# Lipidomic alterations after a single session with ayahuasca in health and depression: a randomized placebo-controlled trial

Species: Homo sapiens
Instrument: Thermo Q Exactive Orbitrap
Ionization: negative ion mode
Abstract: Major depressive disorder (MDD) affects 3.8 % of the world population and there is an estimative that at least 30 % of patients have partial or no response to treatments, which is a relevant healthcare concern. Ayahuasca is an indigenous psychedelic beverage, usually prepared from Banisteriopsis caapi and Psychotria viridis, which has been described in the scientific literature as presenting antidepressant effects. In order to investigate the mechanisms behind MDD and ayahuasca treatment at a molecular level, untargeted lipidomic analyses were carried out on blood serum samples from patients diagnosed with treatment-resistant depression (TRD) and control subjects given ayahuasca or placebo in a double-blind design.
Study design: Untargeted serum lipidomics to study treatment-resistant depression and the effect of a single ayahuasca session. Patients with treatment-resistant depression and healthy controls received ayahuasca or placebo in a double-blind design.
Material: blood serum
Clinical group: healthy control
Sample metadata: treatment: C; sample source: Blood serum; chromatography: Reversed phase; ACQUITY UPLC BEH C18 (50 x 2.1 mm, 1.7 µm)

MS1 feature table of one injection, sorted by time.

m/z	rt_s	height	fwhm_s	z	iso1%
403.1971	327	6.7e4	31	-	-
136.8631	328	9.6e4	46	-	-
355.0107	328	9.6e4	11	-	-
217.0201	328	9.0e4	8	-	-
141.0260	328	8.1e4	11	-	-
245.1031	328	6.5e4	13	-	-
375.2935	329	1.0e5	21	-	-
241.1446	329	8.9e4	67	-	-
253.1446	329	5.9e4	31	-	-
165.0409	330	7.9e4	48	-	-
375.1662	330	6.4e4	32	-	-
167.0714	330	6.1e4	9	-	-
141.0112	330	2.7e5	17	-	-
225.1134	330	7.2e4	30	-	-
428.9149	330	6.6e4	17	-	-
359.2077	330	6.6e4	6	-	-
286.9509	330	6.2e4	6	-	-
356.9770	330	6.2e4	13	-	-
415.2339	330	5.9e4	7	-	-
448.8463	330	5.9e4	7	-	-
216.9889	331	1.1e5	3	-	-
216.9157	331	1.1e5	19	-	-
187.1340	331	1.0e5	136	-	-
146.9597	332	1.3e5	10	-	-
149.0607	333	9.2e4	77	-	-
161.0455	333	8.4e4	15	-	-
597.2175	333	7.1e4	18	-	-
512.8385	333	6.3e4	14	-	-
231.0873	333	6.1e4	19	-	-
366.9934	333	1.4e5	238	-	-
331.1763	333	9.6e4	72	-	-
221.9994	333	8.7e4	146	-	-
361.1869	333	7.2e4	24	-	-
113.0245	333	7.0e4	30	-	-
285.1345	334	6.6e4	8	-	-
313.1654	335	9.9e4	130	-	-
424.8562	335	7.8e4	29	-	-
217.0882	336	1.4e5	24	-	-
660.3491	336	7.5e4	6	-	-
435.8609	336	6.0e4	24	-	-
111.0200	336	9.6e4	35	-	-
372.8657	336	7.1e4	14	-	-
564.3306	336	5.9e4	4	-	-
255.1238	337	8.4e4	24	-	-
184.0980	337	7.6e4	15	-	-
259.1190	337	7.0e4	17	-	-
213.0157	337	5.9e4	8	-	-
301.0776	338	6.8e4	13	-	-
415.2336	338	7.3e4	4	-	-
245.1032	338	6.6e4	20	-	-
389.0764	338	5.9e4	13	-	-
406.9363	339	8.2e4	10	-	-
136.0165	339	7.2e4	19	-	-
153.0921	339	5.9e4	15	-	-
465.3349	341	7.9e4	10	-	-
259.1553	341	7.0e4	11	-	-
375.2025	341	6.3e4	13	-	-
347.8783	341	6.3e4	18	-	-
216.0044	342	9.5e4	30	-	-
229.1443	342	8.6e4	25	-	-
227.0924	342	8.3e4	7	-	-
141.0112	343	2.7e5	21	-	-
465.2799	343	8.5e4	10	-	-
116.0798	343	7.6e4	30	-	-
415.3066	343	7.6e4	7	-	-
343.1763	343	7.1e4	14	-	-
208.0981	343	6.6e4	9	-	-
154.9441	343	5.9e4	14	-	-
161.0455	344	8.9e4	28	-	-
173.0455	344	7.6e4	31	-	-
290.9059	344	7.1e4	10	-	-
614.9844	344	1.2e5	20	-	-
127.9966	344	7.3e4	91	-	-
415.2336	344	7.0e4	4	-	-
413.2211	346	6.3e4	5	-	-
428.9150	346	6.3e4	6	-	-
303.1452	346	5.9e4	8	-	-
213.1135	346	5.9e4	5	-	-
217.0172	347	1.2e5	21	-	-
453.2893	347	1.1e5	13	-	-
157.9943	347	8.0e4	5	-	-
227.0925	347	6.9e4	25	-	-
141.0262	347	5.8e4	10	-	-
217.1081	348	7.7e4	47	-	-
298.2468	348	6.2e4	4	-	-
229.1080	349	8.6e4	85	-	-
225.1495	349	6.4e4	10	-	-
215.1652	349	6.3e4	19	-	-
156.9515	349	5.8e4	16	-	-
379.2523	350	2.7e5	9	-	-
365.2670	350	2.3e5	10	1	26
285.2709	350	1.5e5	16	-	-
391.3153	350	7.4e4	29	-	-
216.9174	351	1.4e5	4	-	-
157.0355	351	6.9e4	12	-	-
429.2126	351	6.6e4	6	-	-
125.9002	352	1.1e5	4	-	-
125.0431	352	8.5e4	34	-	-
375.1661	352	7.8e4	23	-	-
345.1553	352	7.8e4	16	-	-
139.0766	352	6.2e4	10	-	-
213.0157	352	6.1e4	9	-	-
381.3375	353	1.0e5	63	-	-
616.3255	353	9.2e4	17	-	-
352.9487	353	8.2e4	45	-	-
376.8915	353	6.8e4	23	-	-
165.0408	353	6.7e4	18	-	-
136.8630	353	8.8e4	25	-	-
285.2074	353	8.0e4	46	-	-
153.0921	353	7.5e4	9	-	-
172.1061	353	7.5e4	19	-	-
129.0194	353	6.7e4	7	-	-
229.0447	353	6.5e4	4	-	-
372.8652	354	9.9e4	13	-	-
364.9282	354	8.4e4	69	-	-
216.9850	354	8.1e4	43	-	-
123.0564	354	6.9e4	13	-	-
211.9314	354	6.5e4	24	-	-
572.8046	354	6.1e4	7	-	-
128.0354	354	6.1e4	9	-	-
407.2820	355	6.1e4	7	-	-
146.9600	355	1.3e5	36	-	-
147.0133	355	7.2e4	117	-	-
197.0202	355	6.9e4	6	-	-
465.2799	357	8.6e4	6	-	-
591.2797	357	8.2e4	17	-	-
222.9765	357	6.6e4	12	-	-
522.2385	357	6.6e4	14	-	-
391.3054	357	6.5e4	17	-	-
259.1552	357	6.5e4	4	-	-
415.2335	357	6.0e4	11	-	-
216.9889	358	1.3e5	27	-	-
407.2651	358	1.0e5	29	-	-
301.0776	358	8.0e4	25	-	-
116.0798	358	6.8e4	10	-	-
619.3003	358	6.4e4	23	-	-
343.1761	358	6.4e4	7	-	-
153.0385	358	5.8e4	10	-	-
415.3065	358	6.7e4	8	-	-
413.2206	358	6.4e4	7	-	-
301.1294	359	7.8e4	20	-	-
259.1188	359	6.6e4	23	-	-
189.9796	360	7.8e4	15	-	-
424.8563	360	7.4e4	23	-	-
149.0094	360	6.2e4	50	-	-
241.1808	361	9.4e4	68	-	-
457.9983	361	9.2e4	47	-	-
303.1449	361	5.9e4	5	-	-
243.1965	361	5.8e4	4	-	-
141.0613	361	1.2e5	48	-	-
125.0431	361	7.8e4	14	-	-
343.0367	361	7.2e4	8	-	-
234.9286	361	6.3e4	27	-	-
163.0765	361	5.9e4	3	-	-
223.0276	362	6.1e4	27	-	-
217.0892	363	1.4e5	20	-	-
257.1031	363	8.5e4	75	-	-
127.0765	363	8.5e4	16	-	-
169.0169	363	6.2e4	4	-	-
141.0112	364	2.8e5	14	-	-
217.1081	364	8.3e4	26	-	-
345.1555	364	7.9e4	26	-	-
123.0564	364	6.9e4	13	-	-
197.0820	364	6.5e4	13	-	-
290.9060	364	6.3e4	24	-	-
139.0765	364	6.3e4	6	-	-
113.0245	364	6.0e4	15	-	-
309.2802	365	1.0e5	5	-	-
219.9991	366	1.1e5	35	-	-
275.0263	366	8.4e4	43	-	-
433.2081	366	6.8e4	7	-	-
122.0248	366	6.6e4	16	-	-
216.9889	367	1.3e5	41	-	-
300.2625	367	7.1e4	14	-	-
343.1761	367	6.7e4	10	-	-
418.9132	367	6.4e4	36	-	-
475.2545	367	6.2e4	10	-	-
127.8974	367	6.2e4	10	-	-
480.3097	367	6.2e4	5	-	-
245.1032	367	6.0e4	10	-	-
216.9178	368	1.5e5	58	-	-
371.1704	368	7.5e4	15	-	-
654.8085	368	7.4e4	6	-	-
616.3259	368	7.3e4	15	-	-
298.2469	368	7.2e4	40	-	-
283.1553	368	6.5e4	11	-	-
197.1184	368	6.4e4	12	-	-
291.0077	368	6.2e4	18	-	-
313.2386	368	6.2e4	10	-	-
243.1601	369	9.3e4	19	-	-
415.2338	369	8.7e4	10	-	-
157.9942	369	7.5e4	21	-	-
378.0580	369	6.9e4	4	-	-
415.1977	369	5.9e4	18	-	-
251.1483	369	7.5e4	4	-	-
188.9719	369	6.8e4	27	-	-
333.1554	369	6.6e4	59	-	-
347.1712	369	5.9e4	5	-	-
184.0979	370	6.8e4	16	-	-
253.1444	370	6.2e4	15	-	-
356.9770	371	8.6e4	86	-	-
539.3468	372	6.1e4	15	-	-
375.2024	372	6.0e4	13	-	-
591.2803	372	6.2e4	7	-	-
459.2606	372	5.9e4	7	-	-
117.0558	373	7.8e4	66	-	-
301.1657	373	7.4e4	44	-	-
327.2541	373	7.0e4	27	-	-
522.2391	373	6.2e4	4	-	-
412.8739	373	5.9e4	19	-	-
303.1448	374	6.6e4	7	-	-
154.0146	374	6.1e4	7	-	-
153.0921	374	5.9e4	4	-	-
231.0873	375	6.7e4	49	-	-
163.0764	375	6.2e4	10	-	-
359.2078	375	6.1e4	7	-	-
141.0115	376	2.5e5	19	-	-
355.0106	376	7.9e4	13	-	-
343.0371	376	7.2e4	7	-	-
211.9314	376	7.1e4	9	-	-
391.3057	376	7.1e4	7	-	-
186.1136	377	1.0e5	99	-	-
412.9504	377	8.9e4	86	-	-
111.0200	377	8.2e4	14	-	-
347.8782	377	6.7e4	26	-	-
139.0765	378	7.3e4	7	-	-
149.0095	378	6.2e4	4	-	-
437.0254	378	6.0e4	8	-	-
139.0070	378	7.0e4	7	-	-
218.9633	379	7.6e4	75	-	-
280.2365	379	7.3e4	11	-	-
237.9506	379	6.5e4	7	-	-
189.9796	379	6.0e4	12	-	-
318.0368	380	9.9e4	67	-	-
167.0713	380	6.0e4	25	-	-
336.8939	381	9.2e4	143	-	-
227.0925	381	6.6e4	20	-	-
543.2296	381	6.4e4	4	-	-
225.1496	382	7.2e4	62	-	-
572.8045	382	5.9e4	17	-	-
554.3464	383	2.9e5	10	1	39
428.9151	383	8.2e4	60	-	-
172.1060	383	7.9e4	34	-	-
361.1868	383	6.6e4	12	-	-
127.0764	383	6.0e4	8	-	-
378.9850	384	9.0e4	69	-	-
234.9288	384	7.7e4	15	-	-
293.9454	384	6.6e4	8	-	-
475.2545	384	5.9e4	7	-	-
157.0505	384	9.2e4	65	-	-
259.1553	384	8.6e4	88	-	-
391.3054	384	6.3e4	6	-	-
183.0331	384	6.1e4	8	-	-
213.0156	384	5.9e4	10	-	-
512.8382	384	5.8e4	5	-	-
255.1238	385	8.3e4	32	-	-
165.0408	385	7.6e4	89	-	-
161.0455	385	7.4e4	9	-	-
591.2794	385	7.4e4	10	-	-
300.2624	385	7.0e4	12	-	-
286.9509	385	6.3e4	15	-	-
118.0411	386	8.9e4	182	-	-
457.9984	386	7.6e4	42	-	-
371.1704	386	7.3e4	7	-	-
372.8656	386	6.8e4	37	-	-
301.1294	386	6.8e4	18	-	-
274.9621	387	7.5e4	75	-	-
285.2074	387	6.3e4	21	-	-
347.8782	387	6.1e4	11	-	-
140.9722	388	1.3e5	46	-	-
142.0121	388	9.4e4	51	-	-
375.1664	388	7.2e4	7	-	-
305.1606	388	6.1e4	6	-	-
215.1653	388	5.9e4	38	-	-
616.3257	389	1.1e5	39	-	-
237.9506	389	7.1e4	13	-	-
315.1812	389	6.6e4	16	-	-
407.2653	389	6.5e4	10	-	-
154.0146	389	6.5e4	35	-	-
214.1895	389	6.1e4	4	-	-
619.3006	389	5.9e4	20	-	-
141.0113	389	2.3e5	12	-	-
265.1479	389	1.2e5	18	-	-
141.0628	389	9.9e4	18	-	-
229.1443	389	8.6e4	33	-	-
216.9854	389	7.3e4	7	-	-
184.0980	389	7.2e4	4	-	-
251.1483	389	6.7e4	18	-	-
290.9060	389	6.5e4	10	-	-
316.9248	389	6.3e4	24	-	-
406.9362	389	6.1e4	18	-	-
403.1971	391	6.5e4	12	-	-
415.2337	392	6.6e4	20	-	-
213.1135	392	6.0e4	7	-	-
451.8756	393	6.8e4	15	-	-
300.0808	394	8.0e4	16	-	-
183.0330	394	7.7e4	13	-	-
580.3621	394	7.5e4	10	-	-
331.1764	394	7.4e4	38	-	-
301.0776	394	6.9e4	21	-	-
113.0245	394	6.7e4	10	-	-
141.0112	395	2.4e5	14	-	-
217.0868	395	1.4e5	45	-	-
189.9796	395	6.8e4	10	-	-
245.1032	395	6.1e4	4	-	-
127.0765	396	8.2e4	13	-	-
343.1762	396	7.7e4	18	-	-
522.2390	396	6.0e4	8	-	-
163.0764	396	5.8e4	4	-	-
345.1554	397	9.0e4	13	-	-
211.0978	397	6.4e4	7	-	-
111.0451	397	6.3e4	6	-	-
311.2955	397	6.2e4	8	-	-
211.9314	397	6.7e4	30	-	-
817.5788	397	6.5e4	11	-	-
111.0200	398	7.7e4	58	-	-
146.9599	399	1.2e5	16	-	-
139.0231	399	8.5e4	87	-	-
225.1133	399	8.1e4	41	-	-
216.9858	400	8.3e4	16	-	-
171.0663	400	7.8e4	51	-	-
169.0170	400	7.2e4	44	-	-
131.0614	400	7.2e4	62	-	-
361.0122	400	6.9e4	4	-	-
301.1654	400	6.8e4	7	-	-
319.0338	400	6.4e4	35	-	-
229.1443	400	6.4e4	24	-	-
344.9989	401	7.6e4	33	-	-
259.1188	401	7.4e4	9	-	-
614.9844	401	6.5e4	4	-	-
116.0798	401	6.5e4	8	-	-
217.1081	402	7.7e4	44	-	-
231.0873	402	7.5e4	25	-	-
290.9060	402	7.3e4	13	-	-
245.1031	402	6.5e4	18	-	-
301.1295	402	6.1e4	5	-	-
165.0556	402	5.9e4	20	-	-
125.0431	403	9.5e4	109	-	-
375.1664	403	6.0e4	13	-	-
381.3374	403	1.1e5	23	-	-
331.1761	403	6.1e4	5	-	-
246.9943	404	1.0e5	84	-	-
361.0118	405	7.3e4	18	-	-
391.3160	405	6.4e4	10	-	-
142.9098	406	7.3e4	22	-	-
213.1136	406	6.6e4	30	-	-
541.3234	406	9.4e4	33	-	-
364.9281	407	8.4e4	44	-	-
492.2467	407	7.3e4	24	-	-
361.1867	407	6.6e4	16	-	-
136.0166	407	6.4e4	10	-	-
517.0035	407	5.9e4	11	-	-
301.0107	408	9.5e4	143	-	-
614.9842	408	9.5e4	7	-	-
572.8050	408	7.8e4	14	-	-
173.0455	408	7.2e4	33	-	-
371.1709	408	7.2e4	10	-	-
197.0204	408	6.0e4	12	-	-
141.0112	409	2.3e5	13	-	-
146.9599	409	1.1e5	12	-	-
424.8563	409	9.8e4	44	-	-
407.2812	409	6.1e4	4	-	-
543.2298	409	6.0e4	10	-	-
217.0216	410	6.8e4	12	-	-
223.7985	410	6.4e4	18	-	-
189.9796	410	5.9e4	18	-	-
217.0172	411	1.2e5	4	-	-
508.3571	411	1.0e5	7	-	-
415.2338	411	6.7e4	14	-	-
479.3226	412	7.5e4	5	-	-
257.2396	412	6.6e4	19	-	-
403.1970	412	6.2e4	18	-	-
391.3053	412	6.1e4	4	-	-
300.2628	412	8.4e4	30	-	-
116.0799	412	7.1e4	14	-	-
390.2942	412	6.4e4	14	-	-
153.0558	412	5.9e4	5	-	-
217.0896	413	1.2e5	9	-	-
423.3843	413	9.7e4	90	-	-
298.2469	413	7.2e4	12	-	-
122.0248	413	6.8e4	9	-	-
494.8282	413	6.6e4	8	-	-
163.0765	413	6.1e4	16	-	-
172.1060	413	5.9e4	23	-	-
287.0447	414	6.2e4	7	-	-
209.0671	414	6.1e4	4	-	-
139.0766	414	5.9e4	8	-	-
216.9160	414	1.1e5	15	-	-
336.9520	414	7.8e4	65	-	-
407.2653	414	7.1e4	24	-	-
161.0455	414	7.0e4	13	-	-
157.9941	415	8.3e4	30	-	-
372.8655	415	7.8e4	19	-	-
131.0615	415	7.7e4	5	-	-
253.1444	415	7.1e4	38	-	-
229.1079	415	6.5e4	4	-	-
286.9510	415	6.4e4	16	-	-
435.8612	416	7.0e4	21	-	-
216.9845	416	6.6e4	13	-	-
418.9676	416	6.0e4	7	-	-
